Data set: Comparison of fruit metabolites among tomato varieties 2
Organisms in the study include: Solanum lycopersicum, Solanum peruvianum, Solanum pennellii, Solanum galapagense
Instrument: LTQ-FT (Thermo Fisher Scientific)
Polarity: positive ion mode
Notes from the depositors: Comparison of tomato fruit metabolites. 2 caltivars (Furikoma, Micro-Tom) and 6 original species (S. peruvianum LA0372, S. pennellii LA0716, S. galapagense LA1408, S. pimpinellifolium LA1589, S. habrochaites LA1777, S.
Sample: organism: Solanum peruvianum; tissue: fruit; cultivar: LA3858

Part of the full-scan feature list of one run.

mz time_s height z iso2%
235.185 10 4.2e3 - -
843.457 11 6.4e3 - -
1124.641 11 5.1e3 - -
235.139 11 4.4e3 - -
236.184 14 3.5e4 - -
310.001 14 2.4e4 - -
570.315 14 6.5e3 - -
818.397 16 5.3e3 - -
308.036 16 3.0e3 - -
553.586 18 5.3e3 - -
310.008 18 4.1e3 - -
236.180 22 3.3e3 - -
1217.571 24 2.1e4 - -
811.903 24 1.2e4 - -
1123.643 24 3.7e3 - -
609.241 25 8.1e3 - -
312.005 25 4.5e3 - -
1361.272 28 9.0e3 - -
625.279 28 8.2e3 - -
1080.891 28 7.4e3 - -
819.920 28 6.5e3 - -
1116.069 28 6.2e3 - -
641.273 28 5.4e3 - -
810.954 28 4.9e3 - -
610.296 30 1.4e4 - -
307.990 30 4.2e3 - -
311.999 31 6.8e3 - -
153.999 31 4.9e3 - -
607.253 31 4.4e3 - -
1217.506 31 4.4e3 - -
834.416 36 1.4e4 - -
309.988 36 4.5e3 - -
811.438 39 1.2e4 - -
1123.640 39 6.5e3 - -
380.027 39 4.2e3 - -
1361.776 41 1.1e4 - -
609.242 41 9.4e3 - -
835.413 41 7.1e3 - -
1119.732 41 6.7e3 - -
811.453 41 3.8e3 - -
379.039 42 8.7e3 - -
812.924 42 7.9e3 - -
235.183 44 1.6e4 - -
1495.768 44 7.9e3 - -
266.958 44 5.6e3 - -
818.393 47 5.5e3 - -
553.588 47 4.4e3 - -
541.283 48 1.0e4 - -
843.462 48 6.6e3 - -
378.031 48 6.6e3 - -
571.330 48 5.8e3 - -
308.978 48 4.7e3 - -
1080.560 50 8.0e3 - -
821.411 50 6.8e3 2 -
378.036 51 6.2e4 - -
553.599 51 2.5e4 - -
610.263 53 1.4e4 - -
376.035 53 9.0e3 - -
376.039 54 6.3e4 - -
265.954 54 6.2e4 - -
267.951 54 5.9e4 - -
811.904 54 1.7e4 - -
1114.567 54 1.6e4 - -
415.450 54 1.5e4 - -
810.467 56 7.5e3 - -
307.998 57 4.9e4 - -
1360.790 62 7.1e3 2 -
1119.740 64 8.7e3 - -
811.450 64 5.5e3 - -
309.005 71 4.7e4 - -
811.382 71 1.4e4 - -
310.003 71 8.9e3 - -
818.398 71 7.5e3 - -
267.951 73 4.9e4 - -
609.310 74 8.4e3 - -
378.036 76 5.9e4 - -
553.267 76 2.8e4 3 -
1080.907 76 5.8e3 - -
810.379 77 4.8e4 2 -
380.034 77 2.0e4 - -
1361.266 77 1.6e4 - -
1219.571 77 1.1e4 - -
235.183 79 8.2e3 - -
1115.056 81 1.6e4 - -
810.971 81 5.8e3 - -
610.298 82 1.4e4 - -
378.031 82 7.3e3 - -
267.947 82 6.4e3 - -
235.178 84 1.5e4 - -
1080.891 84 8.0e3 - -
307.991 84 4.1e3 - -
265.955 85 4.8e4 - -
812.401 91 6.2e3 - -
609.291 93 5.9e4 - -
1101.711 93 5.2e4 1 -
415.449 93 1.8e4 - -
269.948 93 1.7e4 - -
415.198 93 1.7e4 - -
810.433 95 3.1e4 1 -
553.598 95 2.7e4 - -
1139.658 95 1.4e4 - -
1115.057 95 1.3e4 2 -
625.279 95 9.2e3 - -
378.031 95 9.1e3 - -
1360.760 95 8.2e3 1 -
810.380 96 4.9e4 - -
1125.692 96 7.1e3 - -
309.005 101 5.1e4 - -
810.936 101 2.2e4 - -
1118.733 101 1.4e4 1 -
1140.664 101 1.2e4 - -
810.347 101 6.9e3 - -
1123.647 101 6.2e3 - -
1101.700 102 6.2e4 - -
553.263 102 3.0e4 - -
1217.563 102 2.4e4 - -
1114.563 102 1.2e4 - -
821.408 102 8.3e3 - -
309.988 102 4.7e3 - -
376.039 104 6.0e4 1 103
380.034 104 1.8e4 - -
265.950 104 7.1e3 - -
610.244 104 6.7e3 - -
311.002 105 5.9e4 1 22
810.948 105 1.3e4 - -
812.927 105 1.1e4 - -
415.450 105 1.1e4 - -
310.998 107 6.8e3 - -
540.615 108 3.9e4 3 -
1103.720 108 1.3e4 - -
610.302 108 1.1e4 - -
609.242 108 8.5e3 - -
265.957 108 5.8e3 - -
1125.692 110 6.6e3 - -
308.010 113 3.9e3 - -
308.978 113 3.1e3 - -
269.949 118 1.4e4 - -
570.316 118 7.2e3 - -
810.847 118 6.5e3 - -
236.184 119 3.7e4 - -
310.001 119 2.7e4 - -
1115.568 119 8.8e3 - -
267.948 119 5.3e3 - -
1217.511 119 4.7e3 - -
311.002 121 4.9e4 - -
1218.571 121 1.8e4 - -
269.948 121 1.6e4 - -
1115.067 121 1.5e4 - -
553.588 121 7.6e3 - -
1123.639 121 7.3e3 - -
1361.288 122 9.2e3 - -
415.449 124 1.1e4 - -
307.991 129 4.2e3 - -
810.966 129 3.9e3 - -
607.267 130 1.6e4 - -
1114.555 130 1.3e4 - -
1360.773 130 1.1e4 - -
1102.664 130 1.0e4 - -
1219.573 130 7.6e3 - -
570.817 130 6.7e3 - -
641.271 132 6.8e3 - -
376.034 132 6.7e3 - -
553.599 133 2.3e4 - -
835.418 135 6.4e3 - -
553.599 139 2.8e4 - -
821.412 139 7.9e3 2 -
1125.695 139 7.1e3 - -
609.292 141 5.2e4 - -
308.005 141 1.9e4 - -
810.378 141 1.9e4 - -
1217.575 142 2.3e4 - -
610.262 142 1.2e4 - -
611.278 142 9.8e3 - -
309.987 142 4.8e3 - -
540.614 145 3.4e4 3 -
570.328 145 3.1e4 - -
811.905 145 1.8e4 - -
415.450 145 1.2e4 - -
1114.567 145 1.2e4 - -
570.315 145 7.4e3 - -
818.899 145 6.9e3 - -
811.885 145 4.2e3 - -
265.955 147 6.6e4 - -
376.040 147 6.3e4 1 -
553.267 147 5.2e4 - -
812.425 147 5.0e4 - -
269.949 147 2.1e4 - -
415.200 147 2.0e4 - -
609.317 147 6.5e3 - -
810.479 147 5.2e3 - -
609.298 148 4.0e4 1 -
553.936 148 1.2e4 - -
308.978 148 4.4e3 - -
821.909 150 1.3e4 - -
1361.267 150 1.2e4 - -
268.955 156 6.0e3 - -
1102.702 158 4.3e4 - -
810.882 158 3.5e4 - -
1217.555 158 2.3e4 - -
812.927 158 7.5e3 - -
266.958 158 6.3e3 - -
376.039 159 5.0e4 - -
553.597 159 2.6e4 - -
553.253 159 8.3e3 - -
376.034 159 8.0e3 - -
810.347 159 6.2e3 - -
818.398 159 5.0e3 - -
309.000 159 4.7e3 - -
267.951 161 4.7e4 - -
1140.664 161 1.0e4 - -
1361.774 161 8.0e3 - -
1115.573 164 8.2e3 - -
1361.270 167 1.2e4 - -
1080.558 167 9.0e3 - -
1125.693 167 8.6e3 - -
810.378 169 1.8e4 - -
810.465 169 6.8e3 - -
378.037 170 5.1e4 - -
553.267 170 3.1e4 - -
570.331 170 1.9e4 2 -
376.040 172 5.6e4 - -
1123.688 173 4.1e4 - -
810.936 173 3.2e4 - -
1103.708 173 2.1e4 - -
810.948 173 1.4e4 - -
1114.565 173 1.4e4 - -
609.309 173 1.2e4 - -
1217.511 173 9.6e3 - -
609.316 173 6.1e3 - -
1123.639 173 5.9e3 - -
1218.579 175 1.6e4 - -
267.951 176 5.5e4 - -
609.242 176 8.8e3 - -
553.597 178 3.0e4 - -
380.034 178 1.6e4 - -
415.701 178 6.3e3 - -
235.178 180 2.1e4 - -
1139.659 180 1.5e4 - -
378.031 180 7.8e3 - -
1361.766 181 1.4e4 - -
379.039 181 1.1e4 - -
625.280 181 1.0e4 - -
553.253 181 8.5e3 3 -
311.002 183 4.8e4 - -
1139.633 184 3.1e3 - -
377.043 189 8.3e3 - -
821.916 189 6.3e3 - -
1218.574 190 1.6e4 - -
810.378 192 3.7e4 2 -
313.993 192 1.3e4 - -
1495.781 192 9.9e3 - -
265.951 192 6.0e3 - -
311.989 192 5.1e3 - -
1103.720 193 1.1e4 - -
310.997 193 4.6e3 - -
570.330 197 2.2e4 - -
1115.069 198 1.6e4 - -
810.466 200 5.9e3 - -
312.999 203 1.4e4 - -
1361.773 203 9.1e3 - -
265.955 206 4.3e4 - -
811.437 206 1.1e4 - -
267.951 207 5.0e4 - -
376.034 207 8.2e3 - -
818.394 207 6.5e3 - -
376.039 209 5.5e4 - -
553.599 209 2.3e4 - -
612.292 210 1.2e4 - -
541.283 210 4.5e3 - -
379.040 212 9.2e3 - -
1139.660 215 1.0e4 - -
309.000 215 5.5e3 - -
311.002 217 4.3e4 - -
1125.696 217 1.1e4 - -
810.344 217 7.4e3 - -
553.601 220 2.9e4 - -
811.383 221 1.3e4 - -
1361.776 221 6.8e3 - -
267.948 221 5.7e3 - -
610.301 224 9.2e3 - -
810.947 224 8.1e3 - -
1139.671 231 8.2e3 - -
1101.694 232 4.9e4 - -
810.378 232 3.8e4 - -
611.277 232 1.0e4 - -
1123.639 232 6.8e3 - -
812.927 234 8.1e3 - -
1217.494 238 5.3e3 - -
547.941 241 6.3e3 - -
810.345 241 5.7e3 - -
810.467 241 5.7e3 - -
609.228 241 3.7e3 - -
378.036 243 6.2e4 - -
265.955 243 5.9e4 - -
376.040 243 5.7e4 - -
267.951 243 5.6e4 - -
553.266 243 5.1e4 - -
540.615 243 2.9e4 - -
415.200 243 2.1e4 - -
269.949 243 1.8e4 - -
553.933 243 1.3e4 - -
810.878 243 1.2e4 - -
415.451 243 1.1e4 - -
821.412 243 9.7e3 2 -
811.904 245 1.0e4 - -
394.312 246 9.4e3 - -
553.587 246 4.9e3 - -
818.393 246 3.6e3 - -
235.184 248 8.7e3 - -
641.272 249 7.6e3 - -
810.848 249 6.3e3 - -
307.991 249 4.6e3 - -
811.450 249 3.6e3 - -
1115.569 253 9.8e3 - -
834.912 253 9.3e3 - -
811.884 253 5.4e3 - -
265.954 254 5.1e4 - -
1103.711 254 1.5e4 - -
1360.760 254 1.0e4 2 -
378.031 254 7.8e3 - -
309.000 254 5.1e3 - -
308.096 254 3.4e3 - -
312.999 257 1.7e4 - -
607.268 257 1.4e4 - -
1139.660 257 1.2e4 - -
625.279 257 8.1e3 - -
236.181 257 5.2e3 - -
540.936 257 3.5e3 - -
1123.689 259 3.0e4 - -
267.952 261 4.9e4 - -
415.450 269 1.4e4 - -
821.411 271 8.9e3 - -
818.396 271 6.7e3 - -
307.991 271 3.9e3 - -
1140.665 272 1.1e4 - -
265.951 272 4.8e3 - -
812.403 277 4.0e3 - -
376.041 279 4.9e4 - -
1140.675 280 6.0e3 - -
553.599 282 2.6e4 - -
236.184 284 3.8e4 - -
818.901 284 5.8e3 - -
1217.506 284 4.4e3 - -
570.328 285 2.4e4 - -
553.264 289 3.9e4 - -
610.263 289 1.0e4 - -
609.317 289 6.2e3 - -
267.948 289 5.9e3 - -
265.954 290 6.5e4 - -
376.040 290 6.4e4 - -
267.951 290 6.0e4 - -
819.420 290 2.5e4 - -
540.948 290 2.2e4 - -
834.416 290 1.8e4 - -
553.931 290 1.4e4 - -
612.292 290 1.2e4 - -
547.938 290 1.2e4 - -
611.278 290 1.1e4 - -
810.468 290 8.8e3 - -
810.377 292 1.6e4 - -
553.936 292 1.6e4 - -
553.265 293 3.4e4 - -
269.949 293 1.7e4 - -
811.383 293 1.6e4 - -
811.888 293 6.9e3 - -
610.314 293 6.6e3 - -
309.988 293 4.5e3 - -
610.354 293 3.1e3 - -
570.829 297 1.8e4 - -
830.397 297 1.4e4 - -
1123.639 297 6.4e3 - -
269.948 300 1.5e4 - -
415.452 300 7.1e3 - -
1140.663 303 9.5e3 - -
379.040 303 8.7e3 - -
811.439 305 1.3e4 - -
1361.264 305 1.1e4 - -
377.043 305 8.7e3 - -
829.369 307 4.1e3 - -
829.392 308 3.1e4 - -
1217.511 308 6.9e3 - -
267.951 310 5.1e4 - -
309.005 310 4.6e4 - -
311.002 312 5.1e4 - -
1125.694 312 8.0e3 - -
812.920 312 7.8e3 - -
553.252 312 7.6e3 3 -
810.345 312 7.5e3 - -
309.988 312 4.7e3 - -
378.031 313 9.2e3 - -
570.317 313 4.4e3 - -
1115.568 315 1.3e4 - -
1102.668 315 7.3e3 - -
540.935 318 3.7e3 - -
829.895 320 3.1e4 - -
415.201 320 1.9e4 - -
607.273 320 4.5e3 - -
810.955 320 4.2e3 - -
810.948 321 1.1e4 - -
553.268 323 3.4e4 - -
